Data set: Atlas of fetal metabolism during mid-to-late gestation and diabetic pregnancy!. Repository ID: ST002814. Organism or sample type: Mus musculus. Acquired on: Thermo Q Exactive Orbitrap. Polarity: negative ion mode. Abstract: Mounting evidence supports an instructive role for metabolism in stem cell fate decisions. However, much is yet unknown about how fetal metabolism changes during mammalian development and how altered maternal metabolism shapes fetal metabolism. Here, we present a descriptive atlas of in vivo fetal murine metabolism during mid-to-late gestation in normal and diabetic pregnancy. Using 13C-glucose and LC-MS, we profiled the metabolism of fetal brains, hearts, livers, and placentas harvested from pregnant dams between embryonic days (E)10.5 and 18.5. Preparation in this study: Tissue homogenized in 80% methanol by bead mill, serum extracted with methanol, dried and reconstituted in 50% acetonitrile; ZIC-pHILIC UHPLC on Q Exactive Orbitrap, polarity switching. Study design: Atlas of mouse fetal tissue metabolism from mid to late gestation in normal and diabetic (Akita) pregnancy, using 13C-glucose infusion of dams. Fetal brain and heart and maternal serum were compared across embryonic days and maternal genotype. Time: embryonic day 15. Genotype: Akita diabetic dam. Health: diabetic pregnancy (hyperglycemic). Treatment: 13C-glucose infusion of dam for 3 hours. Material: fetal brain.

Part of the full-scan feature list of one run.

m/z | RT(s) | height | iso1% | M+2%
132.9919 | 553 | 1.6e5 | - | -
133.0060 | 553 | 1.6e5 | - | -
294.0486 | 553 | 1.1e5 | - | -
303.0115 | 553 | 1.1e5 | - | -
133.0025 | 553 | 1.0e5 | - | -
417.0195 | 553 | 9.9e4 | - | -
96.9714 | 553 | 8.2e4 | - | -
135.0363 | 553 | 7.9e4 | - | -
133.0352 | 553 | 7.7e4 | - | -
269.9770 | 553 | 7.4e4 | - | -
336.8861 | 553 | 7.0e4 | - | -
312.9766 | 553 | 6.6e4 | - | -
152.9849 | 553 | 6.6e4 | - | -
476.9569 | 553 | 5.8e4 | - | -
446.9756 | 553 | 4.9e4 | - | -
480.9810 | 553 | 4.6e4 | - | -
418.9725 | 553 | 4.0e4 | - | -
454.8372 | 553 | 4.0e4 | - | -
232.9016 | 553 | 3.6e4 | - | -
252.9724 | 553 | 3.5e4 | - | -
504.0100 | 553 | 3.0e4 | - | -
320.9963 | 553 | 2.7e4 | - | -
319.0427 | 557 | 2.3e5 | 26 | 21
535.0354 | 557 | 1.3e5 | - | -
497.0534 | 557 | 1.2e5 | - | -
135.0694 | 557 | 1.2e5 | - | -
348.0246 | 557 | 1.1e5 | - | -
380.0216 | 557 | 9.7e4 | - | -
390.9537 | 557 | 8.7e4 | - | -
207.0918 | 557 | 7.5e4 | - | -
505.0394 | 557 | 6.2e4 | - | -
146.0081 | 557 | 6.0e4 | - | -
314.1645 | 557 | 6.0e4 | - | -
314.0373 | 557 | 5.7e4 | - | -
313.8676 | 557 | 5.6e4 | - | -
236.9872 | 557 | 5.0e4 | - | -
270.0282 | 557 | 4.8e4 | - | -
425.0376 | 557 | 4.5e4 | - | -
402.9672 | 557 | 4.2e4 | - | -
226.0018 | 557 | 4.2e4 | - | -
136.9481 | 557 | 2.6e4 | - | -
182.0116 | 560 | 1.2e5 | - | -
346.9467 | 560 | 9.9e4 | - | -
182.9552 | 560 | 8.2e4 | - | -
328.9361 | 560 | 7.2e4 | - | -
426.9126 | 560 | 6.1e4 | - | -
304.9813 | 560 | 5.3e4 | - | -
387.0914 | 560 | 4.2e4 | - | -
322.0526 | 560 | 2.8e4 | - | -
95.0036 | 560 | 2.5e4 | - | -
365.9890 | 563 | 2.3e5 | - | -
289.1146 | 563 | 2.1e5 | 26 | -
422.0249 | 563 | 2.0e5 | - | -
135.0106 | 563 | 1.0e5 | - | -
587.0280 | 563 | 6.5e4 | - | -
195.9803 | 563 | 6.4e4 | - | -
206.9799 | 563 | 6.4e4 | - | -
206.9338 | 563 | 6.3e4 | - | -
120.5120 | 563 | 6.2e4 | - | -
685.0048 | 563 | 6.2e4 | - | -
228.9957 | 563 | 6.1e4 | - | -
207.0032 | 563 | 5.5e4 | - | -
522.0388 | 563 | 5.3e4 | - | -
368.9989 | 563 | 5.0e4 | - | -
326.9726 | 563 | 4.8e4 | - | -
135.0328 | 563 | 4.7e4 | - | -
426.0634 | 563 | 4.5e4 | - | -
134.0004 | 563 | 4.4e4 | - | -
364.9572 | 563 | 4.0e4 | - | -
136.9607 | 563 | 3.9e4 | - | -
335.9998 | 563 | 3.0e4 | - | -
425.0796 | 566 | 2.6e5 | - | -
307.1503 | 566 | 1.4e5 | - | -
195.9171 | 566 | 1.1e5 | - | -
196.0219 | 566 | 1.1e5 | - | -
134.9860 | 566 | 1.0e5 | - | -
135.0460 | 566 | 8.4e4 | - | -
196.0004 | 566 | 7.9e4 | - | -
283.0226 | 566 | 7.4e4 | 30 | -
283.5246 | 566 | 7.3e4 | 31 | -
486.0309 | 566 | 5.0e4 | - | -
195.9989 | 566 | 4.9e4 | - | -
310.9876 | 566 | 4.5e4 | - | -
217.9729 | 566 | 3.9e4 | - | -
285.0295 | 566 | 3.8e4 | - | -
178.9021 | 566 | 3.8e4 | - | -
123.9913 | 566 | 3.7e4 | - | -
313.1704 | 566 | 3.6e4 | - | -
491.0450 | 566 | 3.5e4 | - | -
124.0212 | 566 | 3.4e4 | - | -
152.9258 | 566 | 2.5e4 | - | -
139.0135 | 566 | 2.2e4 | - | -
160.0238 | 566 | 1.9e4 | - | -
392.9905 | 569 | 2.1e5 | - | -
79.9556 | 569 | 1.1e5 | - | -
371.9452 | 569 | 9.9e4 | - | -
665.2130 | 569 | 9.3e4 | 28 | -
196.9901 | 569 | 6.9e4 | - | -
176.0187 | 569 | 5.6e4 | - | -
106.9793 | 569 | 5.1e4 | - | -
97.4910 | 569 | 4.7e4 | - | -
149.9853 | 569 | 3.4e4 | - | -
374.0025 | 569 | 2.6e4 | - | -
135.0493 | 569 | 2.5e4 | - | -
104.0338 | 569 | 2.3e4 | - | -
127.0499 | 569 | 2.0e4 | - | -
603.9638 | 572 | 2.1e5 | 13 | -
625.9334 | 572 | 1.3e5 | 37 | 23
500.9706 | 572 | 1.1e5 | - | -
536.0675 | 572 | 7.4e4 | - | -
338.9878 | 572 | 7.0e4 | - | -
449.0324 | 572 | 6.0e4 | - | -
353.9350 | 572 | 5.0e4 | - | -
565.9586 | 572 | 4.9e4 | - | -
135.0242 | 572 | 4.8e4 | - | -
723.9088 | 572 | 4.7e4 | - | -
196.0186 | 572 | 4.7e4 | - | -
180.5206 | 572 | 4.2e4 | - | -
438.0099 | 572 | 4.2e4 | - | -
576.9473 | 572 | 3.8e4 | - | -
460.0257 | 572 | 3.3e4 | - | -
312.4630 | 572 | 2.7e4 | - | -
264.9747 | 572 | 2.7e4 | - | -
447.9333 | 572 | 2.5e4 | - | -
180.9508 | 572 | 1.8e4 | - | -
264.4728 | 576 | 2.2e5 | - | -
252.4899 | 576 | 1.8e5 | - | -
516.9713 | 576 | 1.5e5 | 46 | -
543.9329 | 576 | 8.3e4 | - | -
271.9992 | 576 | 8.0e4 | - | -
284.9775 | 576 | 7.8e4 | 20 | -
549.9361 | 576 | 6.8e4 | - | -
369.9562 | 576 | 6.4e4 | - | -
545.9664 | 576 | 6.4e4 | - | -
570.9618 | 576 | 6.3e4 | - | -
276.9801 | 576 | 6.0e4 | - | -
339.0353 | 576 | 5.8e4 | - | -
196.0654 | 576 | 5.8e4 | - | -
195.9202 | 576 | 5.5e4 | - | -
135.0231 | 576 | 5.4e4 | - | -
406.0295 | 576 | 4.9e4 | - | -
323.0278 | 576 | 4.2e4 | - | -
175.0347 | 576 | 4.0e4 | - | -
200.9929 | 576 | 3.7e4 | - | -
641.9118 | 576 | 3.4e4 | - | -
392.9024 | 576 | 3.4e4 | - | -
465.4748 | 576 | 3.4e4 | - | -
748.0541 | 576 | 3.1e4 | - | -
424.9762 | 576 | 2.8e4 | - | -
511.0025 | 576 | 2.6e4 | - | -
535.9460 | 576 | 2.3e4 | - | -
126.4976 | 576 | 2.0e4 | - | -
467.0431 | 579 | 2.2e5 | 27 | -
263.0350 | 579 | 1.9e5 | - | -
264.0386 | 579 | 1.1e5 | - | -
766.0164 | 579 | 1.0e5 | - | -
318.9997 | 579 | 9.4e4 | - | -
135.0710 | 579 | 8.9e4 | - | -
182.9551 | 579 | 8.7e4 | - | -
134.9877 | 579 | 7.9e4 | - | -
254.9905 | 579 | 7.5e4 | - | -
360.0085 | 579 | 5.7e4 | - | -
94.9915 | 579 | 5.0e4 | - | -
480.9702 | 579 | 4.1e4 | - | -
663.0231 | 579 | 4.1e4 | - | -
525.0705 | 579 | 3.3e4 | - | -
583.9643 | 579 | 3.1e4 | - | -
308.9774 | 579 | 3.0e4 | - | -
528.4575 | 579 | 3.0e4 | - | -
295.0233 | 579 | 2.1e4 | - | -
158.1255 | 579 | 1.9e4 | - | -
442.9739 | 579 | 1.9e4 | - | -
200.0022 | 579 | 1.7e4 | - | -
519.0506 | 582 | 1.7e5 | - | -
317.0980 | 582 | 9.0e4 | - | -
416.9650 | 582 | 8.7e4 | - | -
313.0341 | 582 | 6.8e4 | - | -
336.9991 | 582 | 6.0e4 | - | -
742.0666 | 582 | 5.7e4 | - | -
378.9802 | 582 | 5.4e4 | - | -
363.0187 | 582 | 5.1e4 | - | -
160.9607 | 582 | 4.8e4 | - | -
373.0993 | 582 | 4.7e4 | - | -
787.9944 | 582 | 4.5e4 | - | -
281.0035 | 582 | 4.3e4 | - | -
259.0360 | 582 | 3.9e4 | - | -
259.0331 | 582 | 3.3e4 | - | -
260.1245 | 582 | 3.1e4 | - | -
220.9823 | 582 | 1.8e4 | - | -
220.1461 | 582 | 1.7e4 | - | -
281.2672 | 582 | 1.6e4 | - | -
130.0406 | 582 | 1.6e4 | - | -
251.0401 | 582 | 1.5e4 | - | -
393.0066 | 585 | 8.6e4 | - | -
407.0523 | 585 | 5.1e4 | - | -
647.9140 | 585 | 4.2e4 | - | -
262.9622 | 585 | 4.2e4 | - | -
388.9646 | 585 | 3.8e4 | - | -
349.0532 | 585 | 3.8e4 | - | -
275.0878 | 585 | 3.5e4 | - | -
